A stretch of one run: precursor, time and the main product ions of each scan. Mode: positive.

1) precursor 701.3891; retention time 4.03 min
strong (>30%): 701.390
weak (<5%): 701.836 701.743

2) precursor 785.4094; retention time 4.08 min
strong (>30%): 785.409
weak (<5%): 133.086 116.070

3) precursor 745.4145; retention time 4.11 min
strong (>30%): 745.415
weak (<5%): 745.876 745.780

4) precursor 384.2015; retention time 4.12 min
strong (>30%): 384.202
medium (5-30%): 381.695 133.085 89.060
weak (<5%): 382.194 381.192 359.682 359.182 321.119 278.097 277.094 251.079 233.069 218.096 207.052 193.064 189.042 177.111 161.064 145.016 120.047 111.041

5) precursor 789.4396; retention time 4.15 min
strong (>30%): 789.440
weak (<5%): 789.814

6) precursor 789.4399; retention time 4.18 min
strong (>30%): 789.440
weak (<5%): 789.814

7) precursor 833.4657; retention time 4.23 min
strong (>30%): 833.465
weak (<5%): 133.085

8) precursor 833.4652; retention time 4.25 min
strong (>30%): 833.465
weak (<5%): 133.085

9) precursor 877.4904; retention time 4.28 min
strong (>30%): 877.490
weak (<5%): 447.231 133.084

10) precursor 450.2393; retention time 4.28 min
strong (>30%): 450.239
medium (5-30%): 447.733 447.231
weak (<5%): 448.734 448.234 425.720 425.218 321.119 277.093 262.123 251.079 240.110 233.068 218.097 207.053 196.084 189.042 177.111 174.071 144.075 133.085 89.059

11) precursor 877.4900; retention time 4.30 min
strong (>30%): 877.490
weak (<5%): 133.084

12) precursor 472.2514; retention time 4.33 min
strong (>30%): 472.252
medium (5-30%): 469.745 469.243
weak (<5%): 470.747 470.245 447.732 447.231 321.120 277.094 262.123 251.078 240.110 233.068 218.097 207.052 196.084 189.042 177.110 174.070 144.076 133.085 89.059

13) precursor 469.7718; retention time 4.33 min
strong (>30%): 447.230 344.170 277.094 251.078 233.067 218.097 207.060 177.110 144.076 133.085 89.059
medium (5-30%): 447.732 365.145 345.173 321.119 285.157 284.135 262.123 240.109 221.136 196.084 189.042

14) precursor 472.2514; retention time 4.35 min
strong (>30%): 472.252
medium (5-30%): 469.745 469.243
weak (<5%): 470.747 470.246 447.731 447.230 277.094 262.123 251.078 240.110 233.068 221.136 218.097 207.053 196.084 189.041 177.111 166.088 144.075 133.085 89.059

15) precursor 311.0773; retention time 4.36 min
strong (>30%): 156.075 156.010 108.043
medium (5-30%): 311.077 245.101 218.021 173.056 157.078 155.067 154.059 92.049
weak (<5%): 230.078 141.052 127.049

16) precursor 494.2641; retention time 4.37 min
strong (>30%): 494.264
medium (5-30%): 491.758 491.256
weak (<5%): 492.760 492.259 469.744 469.243 321.119 277.093 262.122 251.078 240.109 233.067 218.097 207.053 196.083 189.041 177.110 166.088 144.075 133.084 89.059

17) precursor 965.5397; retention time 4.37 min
strong (>30%): 965.540
weak (<5%): 491.757 491.256 133.085

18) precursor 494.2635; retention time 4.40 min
strong (>30%): 494.264
medium (5-30%): 491.255 133.085
weak (<5%): 492.258 491.757 469.242 277.093 233.067 221.136 177.110 166.088 144.075 124.079 102.067 89.059

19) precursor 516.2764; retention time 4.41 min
strong (>30%): 516.277
medium (5-30%): 513.770 513.268
weak (<5%): 514.771 514.271 491.758 491.256 277.093 262.122 251.077 240.108 233.067 218.096 196.083 177.110 166.088 144.075 133.084 89.059

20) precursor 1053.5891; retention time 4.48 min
strong (>30%): 1053.588
weak (<5%): 1049.635 177.110 133.084 89.059

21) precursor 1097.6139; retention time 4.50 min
strong (>30%): 1097.613
weak (<5%): 1094.662 1093.660 557.794 557.293 133.084 89.058

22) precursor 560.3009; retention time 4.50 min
strong (>30%): 560.301
medium (5-30%): 557.794 557.292
weak (<5%): 558.796 558.296 177.110 166.088 144.075 133.084 89.059

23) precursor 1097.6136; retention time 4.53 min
strong (>30%): 1097.613
weak (<5%): 1094.663 1093.662 177.110 133.084 89.059

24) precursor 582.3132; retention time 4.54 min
strong (>30%): 582.314
medium (5-30%): 579.305
weak (<5%): 580.809 580.307 579.807 221.135 177.110 166.088 144.075 133.084 89.059

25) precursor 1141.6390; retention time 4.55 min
strong (>30%): 1141.638
weak (<5%): 1138.689 1137.688 579.306 177.110 133.084 89.059

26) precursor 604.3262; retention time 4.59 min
strong (>30%): 604.326
weak (<5%): 602.320 601.819 601.318 221.135 177.110 166.087 144.075 133.084 89.059

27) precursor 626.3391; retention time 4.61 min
strong (>30%): 626.340
medium (5-30%): 623.331
weak (<5%): 624.334 623.833 221.135 177.110 166.087 144.075 133.084 89.059

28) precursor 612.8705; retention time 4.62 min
strong (>30%): 177.110 144.075 133.084 89.059
medium (5-30%): 611.316 221.135 188.100 166.088 155.097 134.087 131.068 124.079 102.066 87.043
weak (<5%): 569.306 331.169 287.142 265.161 178.113 175.094

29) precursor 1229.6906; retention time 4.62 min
strong (>30%): 1229.689
weak (<5%): 1226.746 1225.738 177.110 133.084 89.059

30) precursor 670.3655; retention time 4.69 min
strong (>30%): 670.366
weak (<5%): 668.359 667.859 667.358 221.136 188.100 177.110 166.088 144.075 133.084 89.059

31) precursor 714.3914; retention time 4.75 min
strong (>30%): 714.392
weak (<5%): 712.386 711.884 711.384 221.135 188.101 177.110 166.088 144.075 133.084 89.059

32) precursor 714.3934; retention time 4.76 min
strong (>30%): 714.391
medium (5-30%): 177.110 133.084 89.059
weak (<5%): 712.386 711.884 711.382 592.279 470.222 221.135 188.100 178.112 175.094 166.088 155.097 146.091 144.075 134.087 131.069 124.079 102.066 87.043

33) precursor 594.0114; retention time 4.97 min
strong (>30%): 177.108 133.083 124.078 102.065 89.058
medium (5-30%): 591.308 287.133 221.133 155.095 146.090 144.074 134.087 131.067 87.042 80.053 73.027
weak (<5%): 343.158 166.086 117.088 111.070 103.037 90.062

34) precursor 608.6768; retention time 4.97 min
strong (>30%): 180.098 177.108 133.083 124.077 102.065 89.058
medium (5-30%): 606.312 605.979 303.163 221.133 181.100 166.085 155.095 146.090 144.074 134.086 131.067 87.042 80.053 73.027
weak (<5%): 175.092 117.088

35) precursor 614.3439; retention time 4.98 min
strong (>30%): 177.108 133.083 89.058
medium (5-30%): 569.299 525.276 481.248 437.225 393.201 349.176 221.133 188.098 166.086 155.095 146.090 144.073 134.086 131.067 124.078 102.065 87.042 80.053 73.027

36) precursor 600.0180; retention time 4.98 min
strong (>30%): 177.108 133.083 124.078 89.058
medium (5-30%): 569.303 481.250 437.226 341.090 221.133 175.092 166.085 155.095 146.090 144.074 134.087 131.067 103.037 102.066 87.042 80.053 73.027
weak (<5%): 393.203

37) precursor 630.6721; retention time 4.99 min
strong (>30%): 177.104 133.080 89.056
medium (5-30%): 628.985 628.651 481.242 437.217 393.193 221.128 188.095 168.100 166.083 155.092 146.088 144.071 134.084 131.065 124.075 102.063 87.041 80.051 73.026

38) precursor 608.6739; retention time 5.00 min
strong (>30%): 303.157 180.094 177.104 133.080 89.056
medium (5-30%): 484.222 482.205 304.160 301.141 287.126 221.130 182.073 181.097 166.082 155.092 146.087 144.070 124.075 102.063 87.041 80.051 73.026

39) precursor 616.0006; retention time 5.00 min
strong (>30%): 177.104 133.080 124.075 89.056
medium (5-30%): 614.313 613.973 613.317 393.191 221.128 188.094 166.082 155.092 146.087 144.070 134.083 131.064 103.035 102.063 87.041 80.052 73.026
weak (<5%): 437.216

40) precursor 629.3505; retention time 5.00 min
strong (>30%): 177.105 133.080 89.056
medium (5-30%): 613.312 569.290 525.265 481.240 437.217 221.128 188.095 166.082 155.092 146.087 144.070 134.083 124.075 117.086 103.035 102.063 87.041 80.051 73.026

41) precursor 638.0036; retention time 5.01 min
strong (>30%): 177.104 133.080 89.056
medium (5-30%): 635.984 635.650 635.315 221.128 188.095 166.083 155.092 146.087 144.071 134.084 131.064 124.075 102.063 87.041 80.052 73.026
weak (<5%): 178.107 175.088 117.086

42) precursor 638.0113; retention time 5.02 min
strong (>30%): 177.101 133.078 89.054
medium (5-30%): 635.637 635.305 221.124 166.080 155.089 146.085 144.068 134.081 131.062 124.073 102.061 87.039 80.050 73.024
weak (<5%): 429.139 301.137 117.084 111.066 103.033

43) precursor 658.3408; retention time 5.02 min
strong (>30%): 177.101 144.068 133.078 89.055
medium (5-30%): 481.232 393.185 232.115 221.125 210.103 188.092 175.085 166.080 155.089 146.085 134.081 131.062 124.073 102.062 87.039 73.025
weak (<5%): 613.303

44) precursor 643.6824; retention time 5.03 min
strong (>30%): 177.101 133.078 89.054
medium (5-30%): 221.124 188.091 175.086 168.097 166.080 155.090 146.085 144.068 134.081 131.062 124.073 103.033 102.061 87.039 80.050 73.024
weak (<5%): 481.232 393.185 178.104

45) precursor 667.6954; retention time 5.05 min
strong (>30%): 177.102 133.078 89.055
medium (5-30%): 665.325 664.989 664.655 221.125 188.092 175.086 166.080 155.090 146.085 144.069 134.081 131.063 124.074 117.084 102.062 87.039 80.050 73.025
weak (<5%): 210.103

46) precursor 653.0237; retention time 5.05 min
strong (>30%): 177.102 133.078 89.055
medium (5-30%): 650.313 221.126 166.080 155.090 146.085 144.069 134.081 131.063 124.074 102.062 87.039 80.050 73.025
weak (<5%): 649.980 188.092 175.087 117.085 103.033 90.059

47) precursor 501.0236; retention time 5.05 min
strong (>30%): 177.102 133.078 102.062 89.055 73.025
medium (5-30%): 221.125 155.090 146.085 144.069 134.081 124.073 87.039 80.050
weak (<5%): 499.288 437.210 261.094 174.062 168.096 166.080 131.063 117.084 90.058

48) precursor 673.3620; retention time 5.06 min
strong (>30%): 177.102 133.078 89.055
medium (5-30%): 221.125 210.104 188.092 178.106 175.085 166.080 155.090 146.086 144.068 134.082 131.063 124.073 103.033 102.062 87.039 80.050 73.025
weak (<5%): 481.234 265.149

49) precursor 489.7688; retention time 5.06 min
strong (>30%): 133.078 102.062 89.055 73.025
medium (5-30%): 355.243 344.184 343.145 315.152 261.094 244.084 209.116 209.066 182.107 180.091 177.101 146.084 131.063 124.073 103.032 90.059 87.039 80.051

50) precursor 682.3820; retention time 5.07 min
strong (>30%): 177.105 133.080 89.056
medium (5-30%): 679.673 679.340 221.128 188.094 168.099 166.082 155.092 146.087 144.071 134.084 131.064 124.075 117.086 102.063 87.040 80.051 73.026
weak (<5%): 680.005 175.088

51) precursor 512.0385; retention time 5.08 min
strong (>30%): 177.104 133.080 124.075 102.063 89.056 73.026
medium (5-30%): 221.129 166.082 155.091 146.087 144.071 134.084 131.065 103.035 90.059 87.040 80.051
weak (<5%): 481.239 437.216 175.088 117.086 111.069

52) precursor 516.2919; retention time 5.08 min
strong (>30%): 177.104 133.080 124.075 89.056
medium (5-30%): 481.239 437.217 393.193 349.169 221.128 166.082 146.087 144.070 134.083 131.064 102.063 87.040 80.052 73.026
weak (<5%): 188.093 168.100 155.092 103.034

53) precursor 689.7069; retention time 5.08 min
strong (>30%): 177.104 133.080 89.056
medium (5-30%): 687.682 687.347 221.129 210.106 188.095 175.088 166.082 155.092 146.087 144.070 134.084 131.064 124.075 117.086 103.034 102.063 87.041 80.051 73.026

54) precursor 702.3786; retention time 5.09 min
strong (>30%): 177.104 133.080 89.056
medium (5-30%): 343.150 232.119 221.128 210.107 188.095 175.089 168.099 166.083 155.092 146.088 144.070 134.083 131.064 124.075 117.086 103.035 102.063 87.041 80.052

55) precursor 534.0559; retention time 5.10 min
strong (>30%): 177.106 133.081 124.077 102.064 89.057 73.027
medium (5-30%): 221.131 155.094 146.089 144.072 134.085 131.066 87.041 80.052
weak (<5%): 525.270 481.247 178.110 166.085 117.087 115.071 111.069 90.061

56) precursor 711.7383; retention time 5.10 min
strong (>30%): 177.106 133.081 89.057
medium (5-30%): 709.367 709.033 708.698 221.130 188.098 175.090 166.085 155.094 146.089 144.072 134.085 131.066 124.077 117.087 102.064 87.042 80.052 73.027
weak (<5%): 168.101

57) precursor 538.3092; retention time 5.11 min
strong (>30%): 177.106 133.082 124.076 102.064 89.057
medium (5-30%): 525.271 481.245 437.222 393.195 349.171 221.131 168.102 166.085 155.094 146.089 144.072 134.085 131.065 87.042 80.052 73.027
weak (<5%): 175.090

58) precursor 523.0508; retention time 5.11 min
strong (>30%): 177.107 133.081 102.064 89.057
medium (5-30%): 437.224 221.130 166.083 155.094 146.090 144.071 131.066 124.077 115.072 111.070 103.035 87.041 80.052 73.027
weak (<5%): 481.247 134.085 117.088 90.062

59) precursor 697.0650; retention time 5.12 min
strong (>30%): 177.106 133.082 124.077 89.057
medium (5-30%): 694.357 221.130 188.096 175.090 168.102 166.085 155.094 146.089 144.073 134.085 131.066 117.088 113.055 102.064 87.042 80.052 73.026
weak (<5%): 199.119

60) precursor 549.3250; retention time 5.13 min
strong (>30%): 177.109 133.083 124.078 102.066 89.058
medium (5-30%): 525.278 481.253 437.231 393.202 378.147 221.135 166.087 155.096 146.091 144.075 131.068 103.037 87.043 80.054 73.027
weak (<5%): 134.088 117.089

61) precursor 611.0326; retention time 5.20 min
strong (>30%): 177.087 133.067 124.063 102.053 89.047
medium (5-30%): 221.107 166.065 155.077 146.073 144.056 134.070 131.052 87.032 80.044 73.019
weak (<5%): 188.077 178.090 175.071 168.083 117.074 111.057 90.051

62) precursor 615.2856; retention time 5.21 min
strong (>30%): 177.087 133.067 124.063 102.053 89.047
medium (5-30%): 613.251 481.195 437.173 393.154 221.106 188.076 168.082 166.066 155.077 146.073 144.056 134.070 131.051 87.032 80.043 73.018
weak (<5%): 175.070

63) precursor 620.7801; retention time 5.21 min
strong (>30%): 177.087 133.067 124.063 102.053 89.047
medium (5-30%): 221.106 166.066 155.077 146.073 144.056 134.070 131.052 87.032 80.043 73.019
weak (<5%): 539.928 188.076 178.090 175.071 168.083 117.074 111.057

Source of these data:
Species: Homo sapiens
MS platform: maXis
Study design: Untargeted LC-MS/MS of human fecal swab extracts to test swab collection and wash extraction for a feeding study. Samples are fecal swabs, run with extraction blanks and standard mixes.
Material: feces (swab extract)
Extract: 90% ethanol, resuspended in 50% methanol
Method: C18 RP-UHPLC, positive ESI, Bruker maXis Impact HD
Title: feeding study
